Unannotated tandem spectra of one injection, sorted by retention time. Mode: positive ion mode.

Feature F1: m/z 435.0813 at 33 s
169.099/17
170.997/31
177.169/6
189.008/31
190.007/7
205.033/6
207.018/62
218.116/7
231.019/6
240.172/6
245.088/6
246.124/6
303.039/65
321.050/100
322.046/8
379.744/7
389.089/7
433.188/7

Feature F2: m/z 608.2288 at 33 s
138.055/96
139.058/7
168.065/46
170.080/7
182.043/10
188.091/5
204.087/9
206.103/7
214.070/8
287.120/11
367.116/6
385.123/20
403.134/100
404.140/14
492.216/7
493.216/6
590.224/13
608.230/25

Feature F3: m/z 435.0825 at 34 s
152.988/10
169.099/8
170.999/23
178.055/9
189.008/52
201.071/6
202.075/6
207.017/64
208.020/5
285.028/6
291.098/6
303.038/44
304.044/11
321.049/100
322.052/16
324.086/7
352.206/6
375.847/5

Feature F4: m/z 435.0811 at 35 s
116.078/7
152.986/14
164.047/6
170.999/36
177.163/8
182.079/6
189.007/35
189.088/7
190.011/7
191.005/7
207.018/43
208.023/11
215.120/6
272.145/6
303.037/50
321.048/100
322.049/16
416.159/6

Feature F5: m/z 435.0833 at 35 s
108.049/12
152.985/10
161.070/11
170.999/39
189.005/43
201.072/11
207.016/40
225.028/9
272.109/9
272.147/9
286.029/9
287.128/11
303.038/50
315.170/14
318.119/10
321.052/100
322.055/25
392.186/18

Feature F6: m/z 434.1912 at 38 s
131.050/7
146.089/8
167.060/8
169.096/12
173.082/8
186.124/7
187.107/7
201.071/8
202.069/8
209.110/10
221.148/7
223.152/9
226.018/8
239.183/7
289.166/8
302.163/7
408.056/8
434.186/100

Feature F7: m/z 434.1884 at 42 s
105.055/9
166.085/13
167.138/8
169.075/8
170.104/9
221.116/9
249.056/8
291.088/8
295.100/9
301.996/8
306.141/10
327.952/8
357.985/8
412.130/9
416.183/14
417.162/9
431.124/8
434.186/100

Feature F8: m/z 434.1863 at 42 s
120.080/17
121.109/9
125.105/9
135.113/8
154.084/8
163.091/8
169.098/13
171.102/9
199.145/9
217.121/9
220.071/9
256.039/8
258.209/10
262.108/8
351.653/13
392.180/10
406.200/9
434.190/100

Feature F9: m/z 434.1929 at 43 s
112.049/6
156.127/5
195.108/4
201.068/7
240.051/4
244.104/7
249.104/5
251.125/6
254.109/6
308.134/5
323.152/5
347.125/5
349.140/7
354.667/9
398.121/5
404.220/4
432.188/10
434.187/100

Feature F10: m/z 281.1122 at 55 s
107.048/15
130.047/11
136.079/6
148.066/7
152.072/6
159.072/7
177.107/8
219.064/8
234.128/8
238.043/7
251.073/14
252.087/10
262.069/6
263.088/8
263.127/6
263.253/10
267.027/7
281.114/100

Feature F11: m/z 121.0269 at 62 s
78.985/7
92.049/7
96.993/8
103.053/10
111.043/7
121.028/100

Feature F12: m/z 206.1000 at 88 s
115.054/4
117.062/2
118.067/13
130.065/4
132.081/3
142.064/7
144.080/4
146.059/43
147.061/5
159.091/6
170.057/4
188.071/100
189.053/3
189.075/8
190.078/2
206.097/3

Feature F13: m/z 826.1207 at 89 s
171.977/6
187.086/7
188.071/25
205.095/29
206.104/6
210.120/8
244.936/8
248.919/6
251.030/7
297.084/6
503.555/7
551.572/7
584.521/6
622.030/100
624.025/7
644.019/11
712.079/7
776.010/6

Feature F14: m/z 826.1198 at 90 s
140.066/10
197.088/10
205.095/29
206.104/23
225.928/13
257.080/12
341.160/10
371.202/11
408.268/11
428.052/10
477.999/17
483.570/14
540.014/12
541.090/10
547.565/10
622.030/100
623.035/27
624.038/13

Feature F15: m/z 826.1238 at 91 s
159.091/8
188.072/12
205.097/38
225.095/10
252.967/8
285.947/18
360.997/10
362.198/8
388.147/11
390.946/9
392.939/8
483.568/7
540.004/11
580.419/9
622.034/100
623.032/11
644.013/14
662.224/9

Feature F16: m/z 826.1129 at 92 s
146.059/7
164.929/5
197.069/5
202.089/5
205.097/26
331.954/8
332.955/5
361.992/7
405.012/5
422.005/5
475.980/6
492.975/5
557.995/6
594.546/5
622.032/100
623.030/18
627.689/5
645.019/8

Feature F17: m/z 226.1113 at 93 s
126.057/16
143.967/10
145.928/9
147.000/13
158.968/9
178.994/7
181.956/11
184.989/12
186.076/8
186.961/19
190.013/9
192.087/10
203.979/7
207.068/7
207.112/26
211.061/6
226.109/100

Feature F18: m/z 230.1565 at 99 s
81.069/10
85.050/10
86.096/100
112.077/6
115.911/11
116.072/53
123.043/8
134.098/7
155.107/9
162.057/6
165.057/7
169.083/8
205.965/6
211.056/7
212.121/6
213.140/7
227.190/5
230.157/11

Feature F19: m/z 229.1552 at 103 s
86.096/64
87.099/4
101.059/5
116.071/84
132.105/5
135.948/5
155.108/6
161.032/6
184.131/5
185.163/7
186.953/8
195.020/6
204.965/5
210.087/7
216.107/5
217.991/6
221.051/6
229.156/100

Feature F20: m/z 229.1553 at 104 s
86.095/39
87.104/5
99.099/5
101.093/5
114.973/6
115.052/8
116.070/100
133.096/5
139.034/6
152.953/5
155.107/5
163.070/6
185.165/5
201.048/6
203.182/6
204.971/9
211.061/7
229.158/87

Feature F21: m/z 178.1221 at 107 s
91.053/6
116.031/9
119.046/7
123.972/10
131.072/8
141.090/11
151.109/8
178.120/100

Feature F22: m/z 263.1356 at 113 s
89.028/4
134.089/3
170.974/2
204.116/3
247.099/4
258.033/4
258.152/3
260.806/3
261.130/100
263.135/32

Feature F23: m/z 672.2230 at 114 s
167.110/11
187.087/10
327.192/10
369.164/9
472.142/9
473.175/39
493.067/9
527.277/9
545.057/9
556.072/13
556.209/46
562.698/9
570.217/9
579.199/9
587.633/11
595.105/9
610.220/19
672.228/100

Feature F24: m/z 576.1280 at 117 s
105.030/5
152.023/6
174.020/9
180.066/14
192.031/20
210.043/24
219.014/7
231.064/6
236.023/9
253.109/5
254.033/24
272.045/14
311.004/6
345.107/11
358.106/5
397.072/23
415.079/100
416.082/25

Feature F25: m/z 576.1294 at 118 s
174.020/11
180.066/21
192.034/17
210.044/33
218.015/16
228.056/23
236.028/7
254.037/30
272.043/15
327.105/14
345.114/18
371.096/7
397.066/39
415.082/100
416.021/8
416.087/27
417.094/7
453.039/7

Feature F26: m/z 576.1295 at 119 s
134.066/8
163.023/7
180.063/10
192.033/21
210.045/17
228.054/17
236.025/27
254.031/40
255.036/7
272.043/32
320.379/9
344.981/7
368.095/7
397.074/37
398.082/12
415.080/100
416.089/30
573.176/9

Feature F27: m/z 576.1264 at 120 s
192.032/26
210.047/53
218.019/8
236.022/21
254.035/36
267.041/9
267.124/9
272.046/11
327.096/11
328.659/12
360.131/8
371.091/10
397.065/25
402.026/9
415.078/100
416.080/14
573.282/9
574.276/13

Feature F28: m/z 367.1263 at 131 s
86.095/8
129.097/10
145.024/8
163.031/10
164.072/9
181.038/10
189.044/8
201.086/10
233.069/10
245.042/7
251.082/17
277.097/18
277.162/10
278.102/14
279.982/8
281.059/7
321.122/100
365.178/10

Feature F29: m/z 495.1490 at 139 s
123.067/8
124.063/7
162.094/7
183.079/10
202.083/7
213.081/8
236.965/9
257.106/9
261.090/10
320.046/7
333.080/7
358.036/8
359.678/8
375.186/16
387.064/8
493.229/19
493.334/8
495.149/100

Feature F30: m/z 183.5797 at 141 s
78.923/4
104.029/6
113.963/9
117.039/5
122.041/5
123.039/5
126.022/5
126.043/41
137.008/7
139.052/47
141.958/7
143.007/6
145.017/6
148.058/13
161.065/100
162.807/6
163.029/19
173.012/6

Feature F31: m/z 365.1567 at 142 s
120.043/2
305.155/9
363.162/100
365.158/58

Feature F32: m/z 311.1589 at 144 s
99.080/3
107.064/3
147.071/3
152.073/3
154.046/3
166.087/3
211.109/10
211.153/3
224.110/3
234.151/3
252.185/4
261.057/3
264.075/3
292.189/4
293.146/4
294.164/6
309.174/6
311.161/100

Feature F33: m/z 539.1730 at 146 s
142.943/3
199.022/3
239.087/4
245.039/4
247.045/3
280.096/4
317.142/3
319.053/3
338.127/3
349.151/3
419.226/12
437.235/7
439.226/4
519.208/6
536.153/4
536.547/4
537.256/4
539.180/100

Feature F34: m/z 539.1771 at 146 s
152.076/3
163.065/3
189.059/2
211.056/2
292.119/3
301.768/3
331.179/3
419.226/13
420.233/3
438.238/4
441.226/3
506.470/3
517.037/3
519.261/4
521.157/3
523.234/4
537.201/8
539.180/100

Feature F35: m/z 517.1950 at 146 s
86.097/8
133.090/5
201.089/12
215.143/6
223.047/7
229.155/6
243.128/6
245.105/7
265.204/6
280.166/6
283.955/7
300.171/7
339.107/6
421.162/6
437.234/100
438.235/14
439.223/5
515.150/7

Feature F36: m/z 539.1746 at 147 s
221.140/8
238.093/7
239.084/8
243.090/9
251.093/7
280.123/7
294.107/7
353.073/7
370.103/11
373.817/10
377.151/9
408.736/7
419.228/12
440.157/7
522.193/7
524.031/7
537.232/7
539.172/100

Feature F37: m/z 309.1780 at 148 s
86.097/11
120.076/8
124.032/9
126.045/8
145.025/8
171.140/8
177.065/7
209.129/14
225.075/7
229.132/14
262.146/7
265.049/8
266.116/8
286.987/9
288.098/7
292.179/8
307.176/11
309.179/100

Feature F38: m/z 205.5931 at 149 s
100.993/6
126.045/10
139.054/22
142.999/6
145.016/23
148.052/9
158.066/4
158.162/7
160.937/4
161.066/95
162.062/5
163.028/34
169.120/8
181.042/8
182.072/4
183.079/100
188.045/4
189.040/12

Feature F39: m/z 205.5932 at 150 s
98.941/4
118.998/4
126.047/10
139.053/32
142.086/3
145.019/12
146.019/3
148.054/6
152.062/4
161.064/88
163.027/35
163.066/4
171.948/5
181.037/7
183.079/100
184.080/8
189.044/7
194.998/4

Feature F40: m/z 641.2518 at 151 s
89.059/20
133.085/20
156.012/9
177.112/6
221.141/2
265.171/2
271.030/11
371.228/100
372.232/17
373.237/3

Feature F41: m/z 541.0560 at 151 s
108.045/4
116.028/3
156.012/59
157.013/5
158.007/5
177.978/3
271.031/100
272.035/11
273.031/9
459.275/3

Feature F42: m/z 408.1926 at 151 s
349.183/47
350.189/11
408.193/100

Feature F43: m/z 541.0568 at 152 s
156.011/41
157.015/10
163.088/3
187.108/3
239.123/4
246.075/4
271.033/100
271.095/3
272.039/13
273.033/6
331.088/3
439.705/3
459.281/7
460.287/3
479.071/3
538.207/4
539.254/4
539.346/3

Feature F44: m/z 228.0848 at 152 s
154.065/13
155.065/3
179.059/3
181.076/49
182.080/10
199.087/100
200.089/14
209.071/12
228.085/24

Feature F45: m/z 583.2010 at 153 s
102.091/3
181.053/4
187.118/4
195.064/3
215.095/4
217.112/5
235.061/3
247.938/4
261.062/3
287.065/4
362.054/4
366.127/3
439.124/3
463.243/11
483.188/4
491.143/4
577.195/4
583.202/100

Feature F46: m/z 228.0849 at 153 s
154.065/10
155.066/3
179.061/3
181.076/48
182.078/5
199.087/100
200.089/10
209.071/14
210.074/2
228.084/24

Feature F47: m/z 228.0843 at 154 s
154.065/22
179.060/2
180.067/2
181.076/50
182.079/13
199.086/100
200.090/9
209.070/17
210.071/2
228.085/18

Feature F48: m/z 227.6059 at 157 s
126.043/4
139.052/12
145.017/18
152.061/5
161.064/50
163.029/17
174.069/6
181.038/24
181.076/11
183.078/56
189.044/17
196.084/8
199.087/6
205.091/100
206.093/9
207.054/43
208.060/5
225.065/6

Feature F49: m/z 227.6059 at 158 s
117.039/7
126.043/8
139.051/13
145.018/13
152.061/14
161.065/28
163.029/26
181.038/9
181.071/6
182.073/6
183.079/57
189.044/24
199.060/7
199.084/9
205.091/100
207.054/68
225.065/13
225.978/6

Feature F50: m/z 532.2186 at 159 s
205.067/3
231.063/10
265.084/3
270.085/3
275.058/3
275.089/15
276.091/4
282.088/4
293.082/3
295.095/4
297.116/6
325.114/6
327.083/3
342.114/4
473.089/4
473.145/100
474.150/33
532.217/85

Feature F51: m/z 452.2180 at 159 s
349.184/3
393.208/68
394.211/11
452.219/100

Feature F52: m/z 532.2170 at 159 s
215.138/4
219.081/3
231.066/6
234.067/2
237.089/3
265.084/3
275.091/7
293.081/4
297.113/4
299.097/2
325.110/2
327.088/2
342.109/3
458.119/2
473.148/67
474.148/20
475.153/3
532.218/100

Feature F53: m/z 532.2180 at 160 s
231.066/4
233.060/3
237.091/3
238.094/3
275.054/2
275.092/9
297.110/3
319.075/3
325.108/3
342.111/7
351.093/3
413.126/4
458.122/3
473.143/72
474.151/23
475.146/3
530.208/2
532.219/100

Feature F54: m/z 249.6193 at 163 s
89.058/9
139.051/7
145.017/11
148.054/5
152.063/6
161.065/34
163.029/30
174.073/14
181.039/10
183.077/23
189.044/18
196.088/15
205.091/30
207.053/33
208.065/4
225.064/5
227.104/100
233.068/24

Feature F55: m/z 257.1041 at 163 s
89.061/23
132.956/8
133.081/11
134.091/6
138.034/15
138.164/10
146.044/7
147.037/44
160.046/22
169.021/7
179.002/9
182.054/29
204.070/23
205.067/8
223.025/12
235.092/19
240.196/10
257.103/100

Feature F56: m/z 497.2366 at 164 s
437.237/11
438.236/3
495.241/100
497.237/68

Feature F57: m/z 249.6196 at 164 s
131.090/7
139.053/18
145.018/22
148.054/6
161.011/7
161.066/51
163.028/42
163.113/6
174.074/18
181.038/13
183.078/42
189.044/12
196.087/32
205.091/55
207.053/37
225.064/8
227.105/100
233.072/32

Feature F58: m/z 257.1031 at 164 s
147.037/96
148.058/49
155.046/31
159.049/30
160.047/93
161.042/22
161.074/27
181.056/36
182.058/35
183.072/26
185.101/21
204.072/100
205.016/73
205.099/34
207.019/34
238.977/24
239.108/26
249.039/68

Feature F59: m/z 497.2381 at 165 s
437.238/6
495.242/100
497.239/24

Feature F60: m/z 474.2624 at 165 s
87.045/3
89.059/32
90.062/2
103.039/4
133.086/41
134.089/2
175.097/2
177.112/21
191.094/2
221.140/7
265.165/4
283.172/2
309.191/2
371.225/3
415.256/3
459.280/100
460.284/17

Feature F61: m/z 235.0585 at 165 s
95.082/7
103.052/7
103.121/6
121.064/12
130.071/8
147.040/8
154.057/10
166.025/9
177.052/9
189.054/35
190.059/18
193.094/15
217.049/38
217.110/22
218.054/19
218.107/10
231.935/13
235.058/100

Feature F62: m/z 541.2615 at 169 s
89.053/1
123.051/1
229.151/1
237.137/1
238.110/1
306.188/1
329.077/1
377.672/1
395.170/1
444.146/1
460.414/1
538.255/1
539.254/2
541.263/100

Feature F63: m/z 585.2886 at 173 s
81.074/1
89.062/1
121.066/1
133.089/1
177.119/1
276.135/1
297.137/1
379.083/1
383.184/1
384.152/1
453.348/1
474.121/1
542.255/1
546.792/1
568.895/1
578.310/1
583.300/2
585.287/100

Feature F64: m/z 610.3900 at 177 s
87.044/3
89.059/29
133.085/30
134.090/3
177.112/14
221.138/4
591.359/48
592.363/15
593.367/4
608.386/100
610.390/6

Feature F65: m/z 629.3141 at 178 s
83.049/1
89.060/1
130.086/1
155.066/1
169.086/1
173.128/1
183.113/1
195.125/1
302.139/2
362.216/1
363.034/1
419.716/1
465.282/1
531.284/1
539.648/1
561.330/1
627.323/1
629.313/100

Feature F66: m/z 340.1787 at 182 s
89.058/2
91.064/1
129.028/1
133.083/1
157.062/1
166.091/1
177.114/1
189.043/1
208.065/1
251.082/1
252.082/1
265.094/1
266.101/1
337.171/1
337.675/1
338.174/6
338.677/1
340.179/100

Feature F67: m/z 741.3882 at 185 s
89.059/14
129.054/7
131.085/10
133.082/8
135.082/8
151.078/9
175.154/6
187.076/7
223.064/5
279.109/6
294.118/5
316.206/5
334.095/5
428.761/6
447.298/7
514.586/6
591.603/5
741.387/100

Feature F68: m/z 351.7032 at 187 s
87.046/4
89.059/100
107.072/5
124.078/4
133.085/54
134.089/7
144.077/70
166.090/54
167.092/5
175.098/4
177.112/29
188.104/33
210.117/20
221.138/14
232.130/4
283.176/11
331.172/4
351.700/6

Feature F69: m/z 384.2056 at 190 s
89.060/9
90.063/1
107.064/1
131.071/1
133.085/8
144.074/2
166.088/3
177.111/3
188.105/1
199.099/1
210.116/3
232.132/3
296.079/1
373.716/2
381.696/5
382.133/1
382.203/5
384.205/100

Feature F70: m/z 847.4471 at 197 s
81.032/12
117.069/7
123.082/7
131.085/12
155.070/9
167.105/6
169.087/13
173.082/8
229.123/7
229.162/8
333.209/6
569.167/7
611.029/7
676.175/7
800.378/7
820.008/7
845.501/7
847.451/100

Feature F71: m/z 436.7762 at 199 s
87.043/11
89.060/100
102.067/7
124.081/9
133.085/82
134.089/8
144.077/21
155.099/9
166.090/17
177.113/62
188.103/25
199.125/23
210.120/10
221.138/39
243.151/22
265.167/13
428.261/7
428.766/8

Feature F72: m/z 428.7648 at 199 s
80.055/9
87.043/8
89.059/100
90.062/4
102.068/17
124.081/21
131.072/3
133.085/94
134.089/7
146.094/14
155.099/30
164.104/6
175.097/3
177.111/46
199.126/19
221.136/17
243.152/6
265.164/5

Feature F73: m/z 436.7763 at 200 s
87.043/10
89.059/100
102.069/15
124.079/15
133.085/88
134.090/11
144.074/11
155.100/20
166.089/18
177.112/56
188.104/19
199.126/25
221.140/26
232.127/11
243.154/18
254.144/12
265.168/11
428.267/15

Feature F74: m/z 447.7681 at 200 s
89.059/82
133.085/100
144.077/54
166.090/87
177.112/89
188.103/48
210.114/40
217.103/21
232.132/41
254.136/24
276.154/18
417.243/17
428.265/40
428.760/21
436.771/18
439.253/74
439.757/18
440.251/21

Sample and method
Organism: Homo sapiens
Mass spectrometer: maXis
Study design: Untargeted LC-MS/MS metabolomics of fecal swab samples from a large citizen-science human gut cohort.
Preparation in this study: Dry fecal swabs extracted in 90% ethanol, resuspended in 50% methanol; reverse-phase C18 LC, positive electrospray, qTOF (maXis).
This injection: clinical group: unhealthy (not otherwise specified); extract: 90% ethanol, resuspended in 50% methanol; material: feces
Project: AmericanGut3K dataset
